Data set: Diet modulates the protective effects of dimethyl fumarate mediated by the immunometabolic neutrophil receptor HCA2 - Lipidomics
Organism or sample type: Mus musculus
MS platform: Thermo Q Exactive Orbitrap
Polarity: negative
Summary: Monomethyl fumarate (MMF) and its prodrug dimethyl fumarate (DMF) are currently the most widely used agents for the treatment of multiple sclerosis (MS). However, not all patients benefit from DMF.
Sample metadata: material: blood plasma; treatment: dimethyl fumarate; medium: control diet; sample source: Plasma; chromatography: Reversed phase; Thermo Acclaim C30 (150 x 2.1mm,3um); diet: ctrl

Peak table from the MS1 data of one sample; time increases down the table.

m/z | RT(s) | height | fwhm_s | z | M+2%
378.1546 | 286 | 7.5e4 | 14 | 1 | -
510.8832 | 286 | 5.4e4 | 14 | - | -
411.2078 | 286 | 4.4e4 | 7 | - | -
559.4733 | 286 | 4.3e4 | 6 | - | -
281.2494 | 287 | 1.8e5 | 6 | 1 | -
349.2370 | 287 | 1.1e5 | 7 | 1 | -
366.2272 | 287 | 7.8e4 | 7 | 1 | -
708.4909 | 287 | 6.2e4 | 9 | 1 | -
585.4893 | 287 | 5.4e4 | 6 | - | -
622.4115 | 289 | 2.4e5 | 11 | 1 | 8
664.3840 | 289 | 2.3e5 | 11 | 1 | 8
562.3900 | 289 | 2.0e5 | 10 | 1 | 11
732.3718 | 289 | 1.7e5 | 10 | 1 | 7
800.3596 | 289 | 1.3e5 | 10 | 1 | -
868.3473 | 289 | 1.2e5 | 10 | 1 | 14
936.3354 | 289 | 1.0e5 | 11 | 1 | 10
311.2966 | 289 | 8.9e4 | 11 | 1 | -
1004.3230 | 289 | 8.3e4 | 10 | 1 | -
729.1818 | 289 | 4.1e4 | 6 | 1 | 55
701.5292 | 290 | 6.7e4 | 7 | 1 | -
1072.3105 | 290 | 6.2e4 | 11 | 1 | -
880.6196 | 292 | 1.2e5 | 10 | 1 | 15
958.5726 | 294 | 2.7e5 | 10 | 1 | -
440.0817 | 294 | 6.0e4 | 18 | - | -
639.4328 | 294 | 4.7e4 | 8 | - | -
985.6060 | 299 | 1.7e5 | 11 | 1 | -
751.2706 | 299 | 1.4e5 | 11 | - | -
648.4257 | 299 | 1.4e5 | 8 | 1 | -
760.5209 | 299 | 1.2e5 | 15 | 1 | -
1077.1933 | 299 | 1.0e5 | 14 | 1 | -
588.4043 | 299 | 8.7e4 | 12 | - | -
1067.1649 | 299 | 8.5e4 | 11 | - | -
931.1884 | 299 | 8.1e4 | 13 | - | -
1029.6793 | 299 | 8.0e4 | 6 | - | -
999.1767 | 299 | 7.7e4 | 11 | - | -
549.2669 | 299 | 6.3e4 | 10 | - | -
1265.9812 | 299 | 6.2e4 | 13 | - | -
1089.5743 | 301 | 7.4e5 | 10 | 1 | -
931.6179 | 301 | 7.1e5 | 7 | 1 | 32
577.3186 | 301 | 6.8e5 | 10 | 1 | -
1157.5612 | 301 | 6.5e5 | 10 | 1 | 33
805.2428 | 301 | 5.8e5 | 11 | 1 | 12
1225.5477 | 301 | 4.9e5 | 10 | 1 | -
873.2300 | 301 | 4.3e5 | 11 | 1 | -
987.6217 | 301 | 4.1e5 | 11 | 1 | 27
1293.5343 | 301 | 3.9e5 | 10 | 1 | -
832.2898 | 301 | 3.7e5 | 10 | 1 | -
1577.8643 | 301 | 2.2e5 | 5 | - | -
900.2776 | 301 | 2.1e5 | 10 | 1 | -
595.2633 | 301 | 2.0e5 | 11 | - | -
1510.8824 | 301 | 2.0e5 | 8 | - | -
727.2268 | 301 | 1.8e5 | 11 | 1 | 38
659.2395 | 301 | 1.6e5 | 11 | - | -
1079.5449 | 301 | 1.6e5 | 8 | - | -
968.2651 | 301 | 1.6e5 | 10 | 1 | -
591.2506 | 301 | 1.6e5 | 10 | - | -
713.2940 | 301 | 1.4e5 | 11 | - | -
1429.5106 | 301 | 1.4e5 | 8 | - | -
1420.9135 | 301 | 1.4e5 | 5 | - | -
795.2141 | 301 | 1.3e5 | 11 | - | -
863.2016 | 301 | 1.2e5 | 11 | 1 | -
1036.2529 | 301 | 1.2e5 | 10 | - | -
645.3063 | 301 | 1.1e5 | 10 | - | -
799.2248 | 301 | 1.1e5 | 11 | - | -
822.2303 | 301 | 1.1e5 | 10 | - | -
618.2705 | 301 | 1.1e5 | 10 | - | -
781.4705 | 301 | 1.0e5 | 10 | - | -
1320.5828 | 301 | 9.9e4 | 10 | - | -
1104.2396 | 301 | 9.6e4 | 11 | - | -
547.3076 | 301 | 9.5e4 | 7 | - | -
685.2413 | 301 | 9.0e4 | 11 | - | -
985.2460 | 301 | 8.9e4 | 11 | - | -
849.2692 | 301 | 8.9e4 | 11 | - | -
615.4618 | 301 | 8.8e4 | 17 | - | -
1023.2196 | 301 | 8.0e4 | 11 | - | -
1145.1808 | 301 | 7.5e4 | 11 | - | -
647.2715 | 301 | 6.9e4 | 8 | - | -
617.2533 | 301 | 6.0e4 | 11 | - | -
344.0053 | 301 | 4.8e4 | 26 | - | -
523.2633 | 302 | 7.5e5 | 10 | 1 | 33
593.4794 | 302 | 3.6e5 | 14 | 1 | -
491.3201 | 302 | 3.2e5 | 10 | 1 | -
465.2772 | 302 | 3.1e5 | 10 | - | -
941.2179 | 302 | 3.1e5 | 11 | 1 | -
1009.2055 | 302 | 2.4e5 | 11 | 1 | -
781.2813 | 302 | 2.0e5 | 10 | - | -
1361.5204 | 302 | 1.9e5 | 8 | - | -
731.2382 | 302 | 1.4e5 | 10 | - | -
465.2604 | 302 | 1.3e5 | 11 | - | -
887.2456 | 302 | 1.3e5 | 10 | - | -
663.2505 | 302 | 1.2e5 | 11 | - | -
487.3790 | 302 | 1.2e5 | 11 | - | -
955.2330 | 302 | 1.1e5 | 11 | - | -
683.2841 | 302 | 8.9e4 | 11 | - | -
615.2952 | 302 | 8.4e4 | 10 | - | -
686.2576 | 302 | 7.2e4 | 11 | - | -
957.1900 | 302 | 6.7e4 | 11 | - | -
380.2579 | 302 | 6.2e4 | 13 | - | -
329.0310 | 302 | 4.8e4 | 30 | - | -
819.2583 | 304 | 1.2e5 | 11 | - | -
